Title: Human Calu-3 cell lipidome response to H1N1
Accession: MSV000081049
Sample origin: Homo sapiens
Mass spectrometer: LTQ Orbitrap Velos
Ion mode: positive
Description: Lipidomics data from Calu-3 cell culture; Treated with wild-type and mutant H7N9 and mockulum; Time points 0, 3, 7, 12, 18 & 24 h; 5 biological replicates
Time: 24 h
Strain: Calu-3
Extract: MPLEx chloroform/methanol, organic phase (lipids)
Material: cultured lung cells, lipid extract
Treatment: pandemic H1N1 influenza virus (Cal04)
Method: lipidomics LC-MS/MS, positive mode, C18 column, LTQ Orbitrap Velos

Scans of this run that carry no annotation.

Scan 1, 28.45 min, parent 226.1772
BEGIN PEAKS
208.1332; 100%,
209.1128; 48%,
191.1312; 26%,
173.1353; 20%
END PEAKS

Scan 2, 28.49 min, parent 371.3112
BEGIN PEAKS
353.2538; 100%,
329.0285; 65%,
355.0934; 54%,
259.1623; 53%,
309.2895; 20%,
283.2719; 20%,
194.9966; 16%,
265.2407; 15%,
147.0578; 14%,
310.7263; 12%,
129.0072; 11%,
241.0778; 11%,
294.9487; 11%,
354.2122; 7%,
268.3350; 5%
END PEAKS

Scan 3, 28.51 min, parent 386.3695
BEGIN PEAKS
325.3248; 100%,
354.2955; 14%,
324.3224; 11%,
310.3101; 5%
END PEAKS

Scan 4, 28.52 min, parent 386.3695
BEGIN PEAKS
325.3822; 100%,
368.3039; 51%,
354.3699; 23%,
324.3491; 14%,
327.2706; 14%,
369.2862; 11%,
326.2409; 6%
END PEAKS

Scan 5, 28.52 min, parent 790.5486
BEGIN PEAKS
184.0703; 100%,
477.2171; 24%,
478.2187; 17%,
185.0740; 9%,
186.0752; 6%,
224.9752; 6%,
476.2035; 6%
END PEAKS

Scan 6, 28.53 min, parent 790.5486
BEGIN PEAKS
605.5468; 100%,
477.2945; 44%,
772.5027; 32%,
478.2994; 28%,
731.6042; 18%,
184.0481; 12%,
591.5472; 12%,
773.5880; 9%,
734.4501; 8%,
727.6537; 8%,
185.0250; 8%,
705.4834; 7%,
690.5958; 7%,
606.2542; 7%,
781.8695; 6%,
692.5540; 6%,
747.7583; 5%,
649.4829; 4%
END PEAKS

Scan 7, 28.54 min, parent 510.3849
BEGIN PEAKS
104.1056; 100%,
510.3831; 35%,
184.0705; 24%,
124.9981; 5%
END PEAKS

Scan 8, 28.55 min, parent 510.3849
BEGIN PEAKS
493.4203; 100%,
492.3919; 74%,
449.3224; 52%,
104.1399; 48%,
452.3343; 24%,
451.2465; 23%,
450.2856; 17%,
338.3363; 16%,
184.0559; 11%,
455.2166; 10%,
505.1702; 10%,
453.0456; 9%,
448.4613; 7%,
363.6718; 7%,
341.3588; 7%,
474.0998; 7%,
240.0244; 7%,
478.2779; 6%
END PEAKS

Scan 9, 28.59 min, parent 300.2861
BEGIN PEAKS
283.2727; 100%,
282.3504; 39%,
270.2124; 9%,
226.0005; 5%
END PEAKS

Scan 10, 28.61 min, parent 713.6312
BEGIN PEAKS
696.4417; 100%,
640.3220; 16%,
695.6851; 14%,
377.2540; 11%,
321.1721; 7%,
584.3136; 7%,
713.6257; 6%,
191.0647; 5%
END PEAKS

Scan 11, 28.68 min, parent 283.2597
BEGIN PEAKS
265.3019; 100%,
247.2042; 34%,
266.2725; 14%,
213.2510; 10%,
177.2232; 9%,
225.0092; 7%,
240.1259; 5%,
133.1776; 4%
END PEAKS

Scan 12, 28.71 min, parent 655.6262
BEGIN PEAKS
543.1490; 100%,
599.2145; 87%,
542.1496; 29%,
411.0568; 27%,
331.0877; 25%,
117.0686; 18%,
330.0963; 17%,
147.1147; 17%,
410.0624; 16%,
354.9920; 16%,
99.0249; 15%,
487.0846; 15%,
598.2115; 12%,
193.0990; 12%,
329.0926; 11%,
91.0532; 10%,
101.0213; 9%,
544.1566; 8%
END PEAKS

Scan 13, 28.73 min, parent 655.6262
BEGIN PEAKS
599.2784; 100%,
638.3943; 33%,
543.2662; 13%,
598.3444; 8%,
637.7037; 7%,
600.1411; 5%,
579.5580; 4%
END PEAKS

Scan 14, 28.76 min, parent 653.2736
BEGIN PEAKS
597.2114; 100%,
653.2732; 82%,
541.1495; 34%,
329.0926; 9%,
409.0578; 6%,
369.1776; 5%,
385.1546; 4%
END PEAKS

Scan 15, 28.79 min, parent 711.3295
BEGIN PEAKS
369.1776; 100%,
447.1632; 32%,
184.0703; 12%,
219.1712; 8%,
621.2954; 8%,
146.9795; 7%,
181.0227; 6%
END PEAKS

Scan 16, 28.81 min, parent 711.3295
BEGIN PEAKS
653.3376; 100%,
369.1554; 18%,
693.6503; 9%,
694.6268; 5%,
613.5651; 5%,
651.9380; 4%,
692.7021; 4%
END PEAKS

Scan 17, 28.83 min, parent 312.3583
BEGIN PEAKS
312.3586; 100%,
253.8868; 1%
END PEAKS

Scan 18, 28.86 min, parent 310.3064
BEGIN PEAKS
292.1233; 100%,
293.2527; 49%,
266.1279; 28%,
250.1310; 26%,
267.1997; 21%,
265.1392; 18%,
290.2168; 17%,
274.3144; 16%,
268.9369; 13%,
268.1241; 12%,
142.1238; 12%,
232.1434; 11%,
222.1407; 11%,
278.2517; 10%,
208.2294; 10%,
273.2770; 9%,
179.0412; 9%,
200.1846; 9%
END PEAKS

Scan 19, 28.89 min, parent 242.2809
BEGIN PEAKS
224.2155; 100%,
225.2865; 24%,
182.9850; 19%,
129.1088; 11%,
189.2359; 9%,
181.9900; 9%,
132.0785; 9%,
197.9342; 9%,
207.1815; 7%,
199.9884; 6%,
166.0829; 6%,
200.8607; 5%,
197.1224; 5%,
214.9359; 4%,
123.9582; 4%
END PEAKS

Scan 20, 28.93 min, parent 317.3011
BEGIN PEAKS
299.2174; 100%,
93.1180; 84%,
75.0921; 30%,
300.1393; 8%,
225.2087; 5%
END PEAKS

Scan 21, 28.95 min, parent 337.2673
BEGIN PEAKS
319.3293; 100%,
291.2850; 17%,
279.1642; 14%,
207.2003; 14%,
253.3037; 12%,
301.2284; 12%,
320.3056; 11%,
281.3035; 11%,
237.0513; 10%,
133.0242; 10%,
309.9157; 9%,
123.0453; 8%,
231.2358; 8%,
295.3210; 8%,
277.2322; 6%,
307.3441; 6%,
283.7855; 6%,
302.3086; 6%
END PEAKS

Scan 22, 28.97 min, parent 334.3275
BEGIN PEAKS
317.2799; 100%,
109.0998; 34%,
123.1148; 32%,
95.0844; 26%,
299.2692; 19%,
135.1153; 16%,
137.1303; 14%,
121.0994; 8%,
133.0996; 8%,
163.1463; 7%,
316.1863; 7%,
229.1869; 7%,
264.2245; 6%,
151.1459; 6%,
284.2868; 6%,
173.1280; 6%,
128.1045; 6%,
177.1597; 6%
END PEAKS

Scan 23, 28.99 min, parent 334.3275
BEGIN PEAKS
317.2372; 100%,
299.2679; 16%,
316.0627; 12%,
252.2660; 11%,
142.1320; 9%,
278.3223; 7%,
212.1806; 7%,
250.1609; 5%
END PEAKS

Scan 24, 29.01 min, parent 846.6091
BEGIN PEAKS
661.6365; 100%,
828.5614; 31%,
759.5437; 21%,
829.4524; 11%,
786.3539; 9%,
769.8757; 7%,
663.0481; 6%,
564.2494; 5%,
824.4811; 5%,
726.5229; 5%,
734.3623; 5%,
679.6311; 4%,
715.6317; 4%,
773.3481; 4%
END PEAKS

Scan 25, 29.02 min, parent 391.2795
BEGIN PEAKS
149.0212; 100%,
167.0313; 9%
END PEAKS

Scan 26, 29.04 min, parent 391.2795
BEGIN PEAKS
279.0835; 100%,
148.9473; 74%,
113.0493; 28%,
261.0644; 20%,
167.0033; 12%,
373.3468; 6%
END PEAKS

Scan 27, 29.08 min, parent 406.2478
BEGIN PEAKS
390.2396; 100%,
391.2249; 75%,
388.2814; 48%,
389.3114; 26%,
387.3409; 21%,
348.3344; 18%,
353.1599; 18%,
370.3920; 13%,
318.3343; 11%,
288.1640; 10%,
346.1031; 8%,
308.0980; 8%,
168.1365; 7%,
279.3362; 7%,
220.1553; 6%,
397.3788; 6%,
325.2768; 6%,
343.2281; 6%
END PEAKS

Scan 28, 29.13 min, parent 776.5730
BEGIN PEAKS
591.6367; 100%,
183.9981; 34%,
758.5891; 29%,
717.7400; 16%,
718.7806; 14%,
592.2938; 13%,
618.3967; 13%,
767.3396; 10%,
345.2476; 9%,
759.4067; 8%,
411.3482; 8%,
678.6467; 8%,
522.4299; 7%,
588.5686; 7%,
463.3122; 6%,
703.5249; 6%,
322.1312; 6%,
422.4539; 6%
END PEAKS

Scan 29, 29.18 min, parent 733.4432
BEGIN PEAKS
716.4447; 100%,
184.0320; 51%,
698.5109; 28%,
715.3960; 22%,
185.0230; 5%,
673.3141; 5%
END PEAKS

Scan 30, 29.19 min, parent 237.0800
BEGIN PEAKS
195.0334; 100%,
116.9666; 78%,
134.9768; 10%,
237.0803; 7%
END PEAKS

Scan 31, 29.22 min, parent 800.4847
BEGIN PEAKS
783.6805; 100%,
184.0289; 100%,
782.4507; 89%,
593.7594; 48%,
741.6201; 48%,
715.5330; 41%,
713.6802; 41%,
615.7264; 33%,
740.4771; 32%,
544.1837; 30%,
659.5771; 28%,
591.6138; 28%,
742.5236; 23%,
361.4246; 22%,
714.7985; 20%,
610.3909; 18%,
511.4843; 18%,
356.1219; 17%
END PEAKS

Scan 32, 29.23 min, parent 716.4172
BEGIN PEAKS
184.0704; 100%,
191.1400; 63%,
151.0730; 23%,
207.1346; 19%,
511.0822; 13%,
135.0790; 8%,
192.1428; 7%,
219.1700; 6%,
149.0936; 6%,
510.0849; 6%,
133.0838; 5%,
509.0814; 4%
END PEAKS

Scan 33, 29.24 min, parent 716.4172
BEGIN PEAKS
410.1164; 100%,
207.0447; 42%,
548.1552; 42%,
660.3204; 35%,
699.5195; 21%,
604.4240; 14%,
698.4342; 11%,
575.4689; 7%,
184.0104; 7%,
511.1036; 6%,
285.1184; 6%,
503.2914; 6%,
191.1086; 5%,
510.1964; 5%,
508.3130; 4%,
655.8884; 4%,
509.1486; 4%
END PEAKS

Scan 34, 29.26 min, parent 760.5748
BEGIN PEAKS
183.9882; 100%,
575.4941; 16%,
631.2833; 15%,
524.4225; 9%,
525.2606; 7%,
743.5077; 7%,
742.4617; 6%,
630.2640; 6%,
697.4124; 5%,
469.3225; 4%
END PEAKS

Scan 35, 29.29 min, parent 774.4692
BEGIN PEAKS
184.0177; 100%,
731.6561; 15%,
715.2755; 14%,
555.5563; 9%,
757.6774; 9%,
756.9230; 7%,
765.1487; 6%,
646.4358; 6%,
589.7322; 6%,
603.3866; 4%,
602.7348; 4%,
615.4221; 4%,
654.4802; 4%,
742.7283; 4%
END PEAKS

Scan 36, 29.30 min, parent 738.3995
BEGIN PEAKS
738.3988; 100%,
548.2648; 22%,
213.1218; 13%,
191.1402; 2%,
184.0707; 1%,
530.2545; 1%
END PEAKS

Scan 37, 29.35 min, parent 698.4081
BEGIN PEAKS
642.3383; 100%,
508.2442; 37%,
452.2337; 17%,
586.3495; 11%,
681.5270; 5%,
191.2006; 4%
END PEAKS

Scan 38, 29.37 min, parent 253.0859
BEGIN PEAKS
168.9815; 100%,
229.9202; 94%,
195.0331; 55%,
108.9250; 41%,
116.9663; 32%,
239.9157; 24%,
193.0000; 15%,
132.9610; 14%,
211.0270; 14%,
150.9531; 13%,
126.9351; 13%,
109.0997; 12%,
95.0844; 10%,
123.1151; 8%,
235.1999; 8%,
235.1643; 7%,
98.9829; 7%,
138.9907; 5%
END PEAKS

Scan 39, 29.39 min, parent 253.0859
BEGIN PEAKS
195.0687; 100%,
235.1107; 72%,
210.9471; 62%,
59.0795; 29%,
193.0639; 25%,
217.2184; 13%,
207.1699; 11%,
165.1101; 7%,
174.9672; 6%,
179.1781; 6%,
236.1444; 6%,
225.1568; 5%,
177.1227; 4%,
196.8289; 4%,
168.9746; 4%
END PEAKS

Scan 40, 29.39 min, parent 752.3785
BEGIN PEAKS
722.3304; 100%,
562.2433; 53%,
532.1967; 38%,
752.3764; 31%,
213.1216; 24%,
506.1823; 12%,
191.1401; 12%,
102.1264; 10%,
184.0707; 9%,
563.2464; 7%,
720.3887; 5%,
135.0785; 5%
END PEAKS

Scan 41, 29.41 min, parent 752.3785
BEGIN PEAKS
722.3630; 100%,
562.2712; 34%,
737.4803; 31%,
720.5657; 20%,
696.3597; 14%,
734.8756; 10%,
724.1842; 6%,
392.3299; 6%,
735.5902; 5%,
693.6022; 5%,
653.5565; 4%,
695.4912; 4%
END PEAKS

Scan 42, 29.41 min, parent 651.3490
BEGIN PEAKS
651.3472; 100%,
595.2856; 76%,
353.1826; 55%,
539.2234; 11%,
184.0706; 6%,
165.0287; 5%,
297.1208; 4%
END PEAKS

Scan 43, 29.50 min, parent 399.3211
BEGIN PEAKS
353.3037; 100%,
299.1044; 91%,
381.3014; 73%,
255.1577; 24%,
287.1396; 13%,
273.1479; 13%,
199.0476; 12%,
355.3396; 10%,
219.1024; 10%,
245.1311; 8%,
193.1779; 8%,
301.2660; 7%,
363.3352; 7%,
315.1900; 6%,
205.1236; 6%,
233.1479; 5%,
259.1333; 5%,
191.1445; 4%
END PEAKS

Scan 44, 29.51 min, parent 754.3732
BEGIN PEAKS
754.3772; 100%,
563.2461; 47%,
184.0705; 34%,
724.3371; 29%,
146.9795; 27%,
562.2429; 20%,
102.1264; 15%,
564.2519; 14%,
213.1216; 14%,
571.4642; 13%,
219.1705; 10%,
697.3162; 10%,
214.1251; 7%,
549.4789; 7%,
535.3401; 5%,
698.3325; 5%,
696.3110; 5%,
191.1400; 5%
END PEAKS

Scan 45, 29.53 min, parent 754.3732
BEGIN PEAKS
695.4877; 100%,
724.3934; 48%,
736.5049; 38%,
563.3352; 33%,
564.2916; 20%,
698.5027; 19%,
723.4614; 16%,
737.4717; 15%,
655.6357; 15%,
696.4618; 14%,
697.4028; 14%,
722.3931; 14%,
571.5852; 14%,
694.7228; 12%,
710.3591; 12%,
562.3015; 11%,
656.6868; 11%,
721.5530; 10%
END PEAKS

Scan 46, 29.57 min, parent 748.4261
BEGIN PEAKS
183.9822; 100%,
563.5330; 30%,
184.9581; 16%,
730.4641; 12%,
731.4973; 7%,
675.6125; 5%,
688.3774; 5%
END PEAKS

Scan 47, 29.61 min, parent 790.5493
BEGIN PEAKS
605.6586; 100%,
772.5732; 56%,
731.6202; 34%,
184.0489; 29%,
773.5790; 15%,
705.7084; 10%,
703.6273; 7%,
649.6579; 7%,
780.2096; 6%,
754.5791; 5%,
591.4393; 5%,
603.6138; 5%,
692.6980; 4%
END PEAKS

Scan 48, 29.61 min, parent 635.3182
BEGIN PEAKS
523.1931; 100%,
219.1711; 74%,
467.1311; 60%,
163.1094; 47%,
579.2548; 46%,
271.2016; 34%,
279.1105; 32%,
361.0914; 27%,
335.1723; 18%,
215.1397; 17%,
241.1915; 14%,
635.3144; 13%,
223.0485; 13%,
159.0782; 7%,
213.1606; 6%,
297.1203; 6%,
417.1530; 6%,
243.1708; 5%
END PEAKS

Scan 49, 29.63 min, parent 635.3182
BEGIN PEAKS
579.3063; 100%,
523.2244; 27%,
241.1752; 11%,
271.1899; 8%,
467.1477; 5%
END PEAKS

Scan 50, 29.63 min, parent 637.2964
BEGIN PEAKS
581.2338; 100%,
525.1708; 39%,
637.2953; 29%,
393.0810; 17%,
337.0188; 8%,
469.1058; 5%
END PEAKS

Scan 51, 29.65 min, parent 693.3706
BEGIN PEAKS
184.0707; 100%,
185.0742; 10%
END PEAKS

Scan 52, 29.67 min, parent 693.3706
BEGIN PEAKS
183.9856; 100%,
633.3867; 31%,
675.6384; 27%,
676.5087; 14%,
437.3470; 11%,
608.0688; 11%,
634.3780; 10%,
519.4678; 8%,
185.0451; 8%,
619.3732; 7%,
648.9147; 7%,
685.0214; 7%,
554.0327; 7%,
595.4112; 7%,
570.0567; 6%,
505.3905; 6%,
502.8949; 5%,
635.4492; 5%
END PEAKS

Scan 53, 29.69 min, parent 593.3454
BEGIN PEAKS
575.7173; 100%,
576.5508; 71%,
574.8876; 48%,
584.7598; 42%,
535.4048; 38%,
399.2162; 38%,
577.3824; 29%,
557.4295; 29%,
472.2246; 26%,
549.7366; 26%,
534.3363; 22%,
533.1560; 17%,
508.2668; 17%,
549.0076; 15%,
184.1415; 14%,
311.2908; 13%,
558.4341; 12%,
547.6171; 12%
END PEAKS

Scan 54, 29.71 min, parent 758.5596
BEGIN PEAKS
184.0168; 100%,
280.9659; 33%,
740.6506; 29%,
503.1524; 27%,
429.0996; 21%,
699.4465; 16%,
741.5997; 14%,
355.1339; 8%,
673.3195; 7%,
700.5453; 6%,
504.1767; 6%,
364.2436; 5%,
415.1660; 5%,
674.3131; 4%,
282.1005; 4%,
617.5856; 4%,
716.3643; 4%
END PEAKS

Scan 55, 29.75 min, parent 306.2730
BEGIN PEAKS
288.1282; 100%,
289.2480; 83%,
297.3482; 66%,
222.2584; 66%,
265.0275; 39%,
278.2977; 32%,
220.8342; 30%,
243.0628; 30%,
264.0983; 28%,
247.9458; 27%,
260.1966; 26%,
271.1724; 20%,
186.9459; 17%,
261.3037; 16%,
279.0363; 16%,
225.1477; 15%,
189.2055; 14%,
267.9865; 11%
END PEAKS

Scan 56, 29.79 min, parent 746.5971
BEGIN PEAKS
184.0144; 100%,
605.6571; 33%,
728.5759; 19%,
729.6411; 12%,
547.3615; 12%,
561.6299; 5%,
661.1382; 5%,
711.5670; 4%,
463.3123; 4%
END PEAKS

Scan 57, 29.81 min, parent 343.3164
BEGIN PEAKS
231.1401; 100%,
325.1604; 87%,
139.1100; 57%,
326.3239; 51%,
251.2290; 39%,
125.1298; 39%,
153.0289; 39%,
181.1407; 28%,
243.1061; 27%,
269.2313; 21%,
97.1256; 21%,
93.1028; 21%,
315.2457; 17%,
167.1402; 17%,
297.2760; 15%,
240.2395; 15%,
195.2190; 15%,
283.2514; 14%
END PEAKS

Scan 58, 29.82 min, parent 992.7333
BEGIN PEAKS
133.0840; 100%,
177.1093; 21%,
117.0893; 21%,
97.0997; 9%,
131.0686; 6%
END PEAKS

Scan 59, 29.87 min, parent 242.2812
BEGIN PEAKS
224.1882; 100%,
225.1761; 72%,
207.1323; 34%,
200.0075; 31%,
183.0650; 27%,
182.1689; 18%,
186.1572; 13%,
211.9516; 13%,
145.1720; 11%,
210.1480; 10%,
164.9376; 10%,
222.9972; 7%,
162.0989; 5%,
214.8665; 5%
END PEAKS

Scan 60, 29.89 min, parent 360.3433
BEGIN PEAKS
343.2652; 100%,
342.2536; 21%,
300.1216; 10%,
268.2590; 8%,
302.1494; 6%,
325.3060; 6%,
269.2643; 5%,
240.2365; 5%,
318.1561; 5%,
314.2323; 4%,
286.1019; 4%,
316.7018; 4%,
301.1522; 4%
END PEAKS

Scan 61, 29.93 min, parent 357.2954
BEGIN PEAKS
245.0938; 100%,
339.2467; 38%,
132.9752; 21%,
114.9716; 21%,
227.0293; 17%,
113.1394; 16%,
340.1726; 10%,
348.8727; 9%,
265.1635; 7%
END PEAKS

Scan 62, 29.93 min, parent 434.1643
BEGIN PEAKS
98.9829; 100%,
237.0760; 12%,
210.9466; 9%,
208.9501; 5%
END PEAKS

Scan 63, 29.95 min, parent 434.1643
BEGIN PEAKS
385.1340; 100%,
322.9677; 88%,
321.9931; 78%,
416.2196; 57%,
417.2231; 51%,
320.9543; 45%,
323.9456; 38%,
237.0530; 26%,
324.9913; 22%,
375.2948; 12%,
319.9857; 10%,
210.9002; 10%,
182.0940; 8%,
336.2312; 7%,
370.9879; 7%,
355.9835; 6%,
377.1442; 6%,
388.2132; 5%
END PEAKS

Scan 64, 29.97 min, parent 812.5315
BEGIN PEAKS
725.5376; 100%,
605.5903; 99%,
207.8910; 57%,
627.5959; 54%,
714.6630; 41%,
753.5682; 19%,
794.6979; 13%,
227.1623; 12%,
645.6336; 12%,
752.3287; 10%,
454.2570; 9%,
795.4440; 8%,
199.1652; 5%,
727.4517; 5%,
780.7755; 5%,
508.2728; 5%,
769.8315; 4%,
767.8699; 4%
END PEAKS

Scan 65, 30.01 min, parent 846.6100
BEGIN PEAKS
661.7164; 100%,
828.5780; 24%,
759.6141; 9%,
562.2995; 7%,
808.2976; 7%,
829.5356; 6%,
661.0720; 6%,
564.4402; 6%,
760.9813; 5%,
748.5376; 4%,
831.8713; 4%
END PEAKS

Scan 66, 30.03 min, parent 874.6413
BEGIN PEAKS
689.7133; 100%,
787.5215; 37%,
856.4641; 21%,
689.0098; 9%,
789.5081; 8%,
590.3175; 7%,
857.4983; 6%,
815.4247; 5%,
831.6022; 5%,
843.0830; 5%,
816.5782; 4%
END PEAKS

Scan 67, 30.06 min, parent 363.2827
BEGIN PEAKS
247.0630; 100%,
345.2193; 24%,
265.1256; 23%,
99.1091; 18%,
148.9786; 17%,
307.2097; 7%,
346.2460; 4%
END PEAKS

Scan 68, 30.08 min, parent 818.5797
BEGIN PEAKS
633.7330; 100%,
800.6902; 99%,
759.5876; 36%,
733.4663; 21%,
731.6208; 19%,
802.1141; 14%,
758.6735; 12%,
184.1355; 11%,
673.4999; 10%,
775.8281; 10%,
774.2163; 9%,
788.1107; 7%,
696.4415; 7%,
757.5657; 7%,
447.1606; 7%,
606.6042; 7%,
481.8962; 6%,
698.2524; 6%
END PEAKS

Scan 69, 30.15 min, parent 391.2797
BEGIN PEAKS
149.0212; 100%,
167.0314; 7%
END PEAKS

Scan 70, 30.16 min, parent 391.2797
BEGIN PEAKS
279.0810; 100%,
148.9394; 84%,
113.0395; 26%,
261.1609; 25%,
167.0458; 17%,
373.2299; 6%,
251.0327; 6%
END PEAKS

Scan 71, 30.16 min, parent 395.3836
BEGIN PEAKS
109.0998; 100%,
123.1153; 67%,
151.1460; 60%,
111.1154; 57%,
97.1000; 50%,
137.1306; 44%,
95.0844; 40%,
125.1308; 24%,
149.1304; 21%,
165.1616; 20%,
191.1766; 18%,
127.1100; 14%,
193.1924; 10%,
179.1767; 9%,
177.1610; 9%,
135.1149; 8%,
233.2233; 7%,
163.1458; 7%
END PEAKS

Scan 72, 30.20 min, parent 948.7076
BEGIN PEAKS
133.0840; 100%,
177.1096; 25%,
117.0895; 22%,
97.0997; 10%,
111.1147; 10%,
286.9846; 9%,
131.0683; 7%,
701.8217; 6%,
184.0739; 6%,
457.5363; 5%,
840.1136; 5%,
415.1075; 5%,
750.1892; 5%,
165.7962; 5%,
765.4672; 5%,
379.0334; 5%,
268.0349; 5%,
146.8118; 5%
END PEAKS

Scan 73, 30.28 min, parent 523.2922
BEGIN PEAKS
401.1881; 100%,
325.1685; 41%,
221.0704; 12%,
117.0288; 10%,
193.0197; 9%,
309.1439; 7%,
505.2623; 5%
END PEAKS

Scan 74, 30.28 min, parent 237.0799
BEGIN PEAKS
195.0332; 100%,
116.9665; 81%,
134.9767; 10%,
237.0801; 7%
END PEAKS
